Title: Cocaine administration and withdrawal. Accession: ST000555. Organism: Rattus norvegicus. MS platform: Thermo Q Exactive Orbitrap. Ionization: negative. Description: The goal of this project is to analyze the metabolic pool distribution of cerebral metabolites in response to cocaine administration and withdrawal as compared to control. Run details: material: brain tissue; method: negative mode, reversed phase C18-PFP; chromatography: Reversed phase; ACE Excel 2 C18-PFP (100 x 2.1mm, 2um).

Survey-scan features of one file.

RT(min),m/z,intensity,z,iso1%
0.86,545.3,7.7e3,-,-
0.86,782.0,7.0e3,1,29
0.86,845.0,6.3e3,1,64
0.86,276.1,5.7e3,-,-
0.87,208.1,1.6e4,1,20
0.87,874.0,1.2e4,1,60
0.87,332.2,9.3e3,-,-
0.87,703.0,7.7e3,1,27
0.87,710.9,6.7e3,1,45
0.88,387.0,2.1e4,1,18
0.88,455.9,9.3e3,1,26
0.88,228.1,7.9e3,-,-
0.88,262.1,7.4e3,-,-
0.88,245.2,5.9e3,-,-
0.88,172.1,7.4e3,-,-
0.88,838.2,6.2e3,-,-
0.90,318.1,9.2e3,-,-
0.90,513.2,6.6e3,-,-
0.91,831.1,1.6e4,1,38
0.92,540.1,9.0e3,1,20
0.92,199.1,1.1e4,-,-
0.92,195.3,1.0e4,-,-
0.92,222.1,9.7e3,-,-
0.93,612.1,3.6e4,1,24
0.93,346.2,9.2e3,1,21
0.93,587.0,8.9e3,-,-
0.93,647.0,8.8e3,-,-
0.93,333.1,8.4e3,-,-
0.94,265.2,1.9e4,-,-
0.94,309.2,9.8e3,-,-
0.95,867.1,2.1e4,1,43
0.95,357.0,1.0e4,-,-
0.95,263.1,7.1e3,-,-
0.95,200.2,5.9e3,-,-
0.96,949.1,1.2e4,1,50
0.96,441.2,5.9e3,-,-
0.96,123.0,2.3e4,1,11
0.96,167.1,1.2e4,-,-
0.96,971.1,1.1e4,1,32
0.96,589.0,1.1e4,1,38
0.96,187.1,1.0e4,1,23
0.96,501.9,9.3e3,-,-
0.96,542.3,8.0e3,1,26
0.96,205.1,7.5e3,-,-
0.97,245.1,2.2e4,1,10
0.98,372.2,2.1e4,1,28
0.98,487.2,6.6e3,1,23
0.99,243.1,2.0e4,1,18
1.00,363.0,2.3e4,1,15
1.00,413.1,2.2e4,1,13
1.00,342.2,1.0e4,1,34
1.00,147.0,3.6e4,-,-
1.00,303.1,1.6e4,1,14
1.00,111.1,1.3e4,-,-
1.00,163.1,6.2e3,-,-
1.00,872.7,5.8e3,1,36
1.01,249.0,9.7e3,1,24
1.03,925.2,1.9e4,-,-
1.03,230.2,8.9e3,1,21
1.03,262.1,7.8e3,-,-
1.03,300.0,7.0e3,-,-
1.03,978.2,3.9e4,-,-
1.03,631.1,2.0e4,1,37
1.04,767.0,1.3e4,1,29
1.04,397.1,1.3e4,1,24
1.04,154.1,8.9e3,-,-
1.04,749.2,8.7e3,-,-
1.04,729.2,7.8e3,-,-
1.04,447.2,7.5e3,-,-
1.04,245.1,7.4e3,1,19
1.04,628.1,6.3e3,-,-
1.05,253.0,2.6e4,-,-
1.05,121.1,2.3e4,-,-
1.05,976.0,1.0e4,1,68
1.05,926.2,8.2e3,-,-
1.05,402.1,7.4e3,1,29
1.06,975.7,1.4e4,1,51
1.06,458.1,6.3e3,1,12
1.06,533.2,6.1e3,1,25
1.06,226.1,5.9e3,-,-
1.06,145.1,8.9e3,-,-
1.07,242.1,1.1e4,-,-
1.08,254.1,1.7e4,-,-
1.10,665.1,1.1e4,-,-
1.10,849.0,7.3e3,1,35
1.11,299.1,3.2e4,1,13
1.12,309.1,8.8e3,1,19
1.13,168.1,1.1e4,-,-
1.13,286.1,9.9e3,1,22
1.13,346.1,3.1e4,1,13
1.13,355.1,2.7e4,1,21
1.13,276.1,2.3e4,-,-
1.13,632.1,1.7e4,1,32
1.13,322.2,7.2e3,1,27
1.14,577.2,3.1e4,1,24
1.14,553.0,1.0e4,1,24
1.15,233.1,1.4e4,1,10
1.15,542.1,8.6e3,1,34
1.18,929.1,1.0e4,1,39
1.18,359.2,9.4e3,1,34
1.18,187.1,5.9e3,-,-
1.19,135.0,2.6e4,1,7
1.19,216.1,7.4e3,-,-
1.19,287.2,6.3e3,-,-
1.20,413.2,6.6e3,1,35
1.21,358.2,1.9e4,-,-
1.23,191.0,8.1e3,-,-
1.24,329.1,1.1e4,1,19
1.25,446.9,1.7e4,1,32
1.25,236.1,1.5e4,1,21
1.25,277.1,7.3e3,-,-
1.25,465.9,1.5e4,1,20
1.25,162.1,9.5e3,-,-
1.25,192.1,6.2e3,-,-
1.28,461.2,1.1e4,1,21
1.28,230.2,5.8e3,1,25
1.29,243.1,1.8e4,-,-
1.29,335.0,1.6e4,1,28
1.30,575.2,3.7e4,1,20
1.30,342.1,6.7e3,-,-
1.30,739.4,5.9e3,-,-
1.31,398.2,2.2e4,-,-
1.31,215.1,9.5e3,1,19
1.31,137.0,7.5e3,-,-
1.31,275.2,6.7e3,-,-
1.31,233.1,5.8e3,-,-
1.32,273.1,1.9e4,-,-
1.32,504.3,7.2e3,1,41
1.32,499.2,6.7e3,1,28
1.33,370.1,2.4e4,1,20
1.33,582.3,7.5e3,1,40
1.33,491.2,6.8e3,-,-
1.33,515.0,7.8e3,-,-
1.34,344.2,3.7e4,1,21
1.34,883.9,1.1e4,-,-
1.34,329.1,6.9e3,-,-
1.34,841.3,6.5e3,1,40
1.35,224.1,2.4e4,-,-
1.35,148.1,7.5e3,-,-
1.35,788.0,6.3e3,-,-
1.36,266.1,2.8e4,1,21
1.36,116.1,1.4e4,-,-
1.36,957.7,1.2e4,-,-
1.36,581.3,1.0e4,-,-
1.36,399.1,9.5e3,-,-
1.36,384.2,7.5e3,-,-
1.36,858.1,6.2e3,1,64
1.36,379.2,6.1e3,-,-
1.36,401.2,3.0e4,1,25
1.36,661.8,2.0e4,1,32
1.36,358.2,1.4e4,-,-
1.36,930.3,9.1e3,-,-
1.36,599.3,7.4e3,-,-
1.36,950.2,5.9e3,-,-
1.37,274.1,2.6e4,-,-
1.37,629.3,5.9e3,1,42
1.38,194.1,3.7e4,-,-
1.38,195.1,1.1e4,-,-
1.38,847.1,8.1e3,-,-
1.38,433.2,7.1e3,-,-
1.39,521.3,2.2e4,-,-
1.39,481.1,1.6e4,1,46
1.39,237.1,1.5e4,1,23
1.39,149.0,7.8e3,-,-
1.39,155.1,1.6e4,1,13
1.39,200.1,1.0e4,-,-
1.39,289.0,9.4e3,-,-
1.39,445.1,9.2e3,1,32
1.39,113.0,8.8e3,-,-
1.39,384.3,8.5e3,-,-
1.39,197.0,6.6e3,-,-
1.39,269.1,6.1e3,-,-
1.39,178.1,5.9e3,-,-
1.39,316.2,5.9e3,-,-
1.39,201.1,5.8e3,1,25
1.40,374.0,2.9e4,1,22
1.40,386.2,2.4e4,1,14
1.40,463.9,1.6e4,1,24
1.40,424.0,9.2e3,-,-
1.40,376.4,8.9e3,-,-
1.40,281.2,8.7e3,1,33
1.41,329.1,2.7e4,1,20
1.41,179.1,2.5e4,-,-
1.41,310.1,2.1e4,1,16
1.41,381.2,2.0e4,1,22
1.41,404.2,1.3e4,1,26
1.41,298.1,9.0e3,-,-
1.41,528.9,7.5e3,1,33
1.42,146.1,1.0e4,-,-
1.42,342.1,7.6e3,-,-
1.43,116.1,1.2e4,-,-
1.43,88.1,8.1e3,-,-
1.43,286.3,6.3e3,-,-
1.43,371.1,6.1e3,-,-
1.43,547.1,6.0e3,-,-
1.43,562.8,5.9e3,-,-
1.43,374.2,3.0e4,-,-
1.43,380.2,2.9e4,-,-
1.43,477.1,7.1e3,-,-
1.44,257.1,3.7e4,1,14
1.44,290.1,1.8e4,-,-
1.44,160.0,1.3e4,-,-
1.44,422.2,7.9e3,-,-
1.44,435.1,7.8e3,-,-
1.45,501.2,3.7e4,1,31
1.45,454.1,2.0e4,1,25
1.45,622.2,8.9e3,-,-
1.45,400.1,8.3e3,-,-
1.45,201.2,6.7e3,-,-
1.45,317.2,6.3e3,-,-
1.46,224.1,1.5e4,1,21
1.46,494.7,1.4e4,1,35
1.46,236.1,2.2e4,1,21
1.46,495.0,1.8e4,1,27
1.46,453.2,1.4e4,-,-
1.46,483.9,1.1e4,1,41
1.46,272.2,9.3e3,-,-
1.46,118.0,6.7e3,-,-
1.46,506.2,6.5e3,1,34
1.47,882.8,1.4e4,-,-
1.47,440.2,1.1e4,1,28
1.48,221.2,2.7e4,1,10
1.48,465.2,1.4e4,1,30
1.48,166.2,6.1e3,-,-
1.49,324.1,3.1e4,1,15
1.49,649.9,1.3e4,1,23
1.49,219.1,1.2e4,-,-
1.49,647.1,1.1e4,1,36
1.49,540.9,1.0e4,-,-
1.49,289.1,9.8e3,-,-
1.49,767.5,5.7e3,-,-
1.50,216.0,3.4e4,1,13
1.50,206.0,2.5e4,-,-
1.50,350.1,1.7e4,1,25
1.50,301.2,1.3e4,-,-
1.50,419.3,1.2e4,1,17
1.50,475.2,7.4e3,-,-
1.50,848.9,5.9e3,-,-
1.50,259.1,1.7e4,-,-
1.50,302.1,1.3e4,-,-
1.50,229.2,1.1e4,-,-
1.50,700.2,7.8e3,1,36
1.50,688.2,6.8e3,1,67
1.50,389.1,6.4e3,-,-
1.51,257.0,3.1e4,1,16
1.51,274.1,2.0e4,-,-
1.51,680.0,1.6e4,-,-
1.51,476.2,1.5e4,-,-
1.51,228.1,9.4e3,-,-
1.52,972.9,1.2e4,-,-
1.52,503.2,1.1e4,1,32
1.52,305.2,9.3e3,-,-
1.52,627.0,9.0e3,1,30
1.52,111.1,7.8e3,-,-
1.52,629.1,7.0e3,-,-
1.52,908.8,6.9e3,-,-
1.52,451.1,6.0e3,-,-
1.53,567.1,3.8e4,1,19
1.53,736.0,3.1e4,1,26
1.53,681.1,1.5e4,1,43
1.53,279.1,8.4e3,1,31
1.53,614.2,6.3e3,-,-
1.53,835.0,3.1e4,1,57
1.53,330.0,2.8e4,1,24
1.53,597.9,2.1e4,-,-
1.53,444.2,1.9e4,-,-
1.53,712.1,1.7e4,-,-
1.53,547.0,7.9e3,-,-
1.53,251.1,7.4e3,-,-
1.53,359.1,6.3e3,-,-
1.53,207.0,6.1e3,-,-
1.54,743.8,1.6e4,1,31
1.54,542.3,1.3e4,-,-
1.54,288.1,1.2e4,-,-
1.54,551.9,9.5e3,-,-
1.54,411.1,6.8e3,-,-
1.54,557.3,5.9e3,-,-
1.56,591.2,3.6e4,1,43
1.56,229.1,1.8e4,-,-
1.56,420.2,1.5e4,1,43
1.56,964.5,6.3e3,-,-
1.56,986.9,5.9e3,1,35
1.56,393.1,1.7e4,-,-
1.56,664.0,1.5e4,1,39
1.56,712.9,1.3e4,-,-
1.56,264.1,8.4e3,-,-
1.57,369.2,2.2e4,1,15
1.57,372.2,2.2e4,1,28
1.57,810.0,1.4e4,-,-
1.57,971.5,9.8e3,1,49
1.57,378.2,8.0e3,-,-
1.58,945.9,2.4e4,-,-
1.58,170.1,1.4e4,-,-
1.58,663.1,1.3e4,-,-
1.58,243.2,1.0e4,-,-
1.58,753.2,7.9e3,1,76
1.58,935.9,5.8e3,1,75
1.59,694.9,3.0e4,-,-
1.59,259.1,2.9e4,1,15
1.59,977.7,2.4e4,1,57
1.59,825.0,1.0e4,1,55
1.59,453.2,7.0e3,-,-
1.59,486.1,6.0e3,-,-
1.59,542.0,5.9e3,-,-
1.59,895.9,1.6e4,1,44
1.59,330.1,1.3e4,-,-
1.59,316.1,1.2e4,-,-
1.59,288.1,7.5e3,-,-
1.59,295.1,7.2e3,-,-
1.59,882.0,6.7e3,1,70
1.59,770.0,6.2e3,-,-
1.60,383.2,2.0e4,-,-
1.60,587.1,8.1e3,-,-
1.61,393.0,1.5e4,-,-
1.61,435.2,1.1e4,-,-
1.61,256.2,8.8e3,-,-
1.61,217.1,7.1e3,-,-
1.61,228.1,6.6e3,-,-
1.62,419.2,1.4e4,-,-
1.62,162.1,9.1e3,-,-
1.62,341.1,7.3e3,1,31
1.63,590.1,1.6e4,-,-
1.63,137.0,9.7e3,-,-
1.63,445.2,8.2e3,1,32
1.63,436.2,8.0e3,-,-
1.63,245.2,7.1e3,-,-
1.63,291.2,1.2e4,1,23
1.63,442.1,1.0e4,1,42
1.63,677.3,9.5e3,1,51
1.63,689.1,8.7e3,1,49
1.63,636.2,7.3e3,-,-
1.63,300.2,6.6e3,-,-
1.64,619.0,2.2e4,1,34
1.64,164.0,2.1e4,-,-
1.64,316.2,1.5e4,1,35
1.64,434.2,6.5e3,-,-
1.65,210.1,3.4e4,1,15
1.65,192.1,1.2e4,-,-
1.65,489.2,7.3e3,-,-
1.65,650.1,7.2e3,1,63
1.65,452.2,6.8e3,-,-
1.65,832.9,6.8e3,1,38
1.65,290.1,5.6e3,-,-
1.66,269.1,9.5e3,-,-
1.66,407.1,7.2e3,1,32
1.67,250.1,3.8e4,-,-
1.67,934.4,2.4e4,1,43
1.67,160.1,2.1e4,-,-
1.67,175.1,9.0e3,-,-
1.67,500.1,8.1e3,1,42
1.67,520.0,6.9e3,-,-
1.67,955.3,6.6e3,1,62
1.67,174.1,6.2e3,-,-
1.67,259.1,2.3e4,-,-
1.67,266.1,1.9e4,-,-
1.67,475.2,1.5e4,1,31
1.67,227.2,1.2e4,-,-
1.67,932.7,7.7e3,-,-
1.67,350.2,5.6e3,-,-
1.68,400.2,3.2e4,-,-
1.68,395.1,2.5e4,-,-
1.68,488.2,2.2e4,-,-
1.68,635.2,1.4e4,-,-
1.68,129.0,5.9e3,-,-
1.69,314.1,3.7e4,1,17
1.69,229.1,1.6e4,-,-
1.69,738.8,1.5e4,1,34
1.69,244.1,8.3e3,-,-
1.69,263.1,5.9e3,-,-
1.70,194.1,3.2e4,1,14
1.70,331.1,2.3e4,1,25
1.70,328.1,6.7e3,-,-
1.70,476.9,2.0e4,1,27
1.70,257.1,1.5e4,-,-
1.70,274.1,1.2e4,-,-
1.70,125.1,9.2e3,-,-
1.70,447.3,7.3e3,-,-
1.71,854.1,3.3e4,1,39
1.71,258.2,2.2e4,-,-
1.71,281.1,1.2e4,-,-
1.71,499.2,9.9e3,-,-
1.71,454.2,6.2e3,-,-
1.72,410.2,2.8e4,1,28
1.72,400.2,2.7e4,1,43
1.72,251.2,5.7e3,-,-
1.73,288.0,2.5e4,1,19
1.73,256.2,1.2e4,-,-
1.73,469.2,9.9e3,1,32
1.73,549.2,6.0e3,-,-
1.74,362.1,3.9e4,1,20
1.74,383.2,3.5e4,1,20
1.74,208.1,1.6e4,1,14
1.74,630.0,6.3e3,1,64
1.74,535.1,3.1e4,1,31
1.74,683.9,2.4e4,1,32
1.74,692.1,1.5e4,1,56
1.74,365.1,1.1e4,-,-
1.74,557.2,1.0e4,1,51
1.74,547.9,7.7e3,-,-
1.74,696.0,7.5e3,1,35
